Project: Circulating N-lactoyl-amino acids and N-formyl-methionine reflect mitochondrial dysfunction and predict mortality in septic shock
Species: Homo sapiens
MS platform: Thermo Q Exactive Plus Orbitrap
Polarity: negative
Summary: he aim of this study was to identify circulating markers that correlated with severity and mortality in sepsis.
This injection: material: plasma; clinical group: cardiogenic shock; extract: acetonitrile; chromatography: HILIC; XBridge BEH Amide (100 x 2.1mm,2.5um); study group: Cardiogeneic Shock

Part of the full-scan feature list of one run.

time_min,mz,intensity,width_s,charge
3.24,245.026,3.8e5,8,-
3.24,220.971,3.7e5,14,-
3.24,77.040,3.2e5,9,-
3.24,284.775,2.5e5,9,-
3.24,137.892,1.9e5,15,-
3.24,261.008,1.8e5,10,-
3.24,328.757,1.7e5,9,-
3.24,369.119,1.7e5,13,-
3.24,247.022,1.6e5,7,-
3.24,311.070,1.6e5,10,-
3.24,171.832,1.5e5,14,-
3.24,281.020,1.3e5,7,-
3.24,282.033,1.2e5,8,-
3.24,182.032,1.1e5,12,-
3.24,383.013,1.0e5,5,-
3.24,239.040,9.1e4,7,-
3.24,194.906,8.7e4,14,-
3.24,160.041,8.2e4,8,-
3.24,255.135,8.2e4,11,-
3.24,344.731,7.9e4,9,-
3.24,211.061,7.7e4,9,-
3.24,340.737,7.3e4,7,-
3.24,300.749,7.2e4,7,-
3.24,264.018,6.7e4,9,-
3.24,191.031,6.3e4,8,-
3.24,204.030,5.8e4,9,-
3.24,327.109,5.8e4,9,-
3.24,267.135,5.6e4,13,-
3.24,214.837,4.6e4,8,-
3.24,138.890,4.6e4,14,-
3.24,341.170,4.1e4,6,-
3.25,179.048,6.6e5,9,-
3.25,135.895,5.3e5,15,-
3.25,484.284,5.1e5,9,1
3.25,270.798,4.4e5,9,-
3.25,98.967,3.5e5,12,-
3.25,297.098,3.5e5,20,1
3.25,166.835,3.4e5,14,-
3.25,113.049,3.0e5,9,-
3.25,257.078,3.0e5,8,-
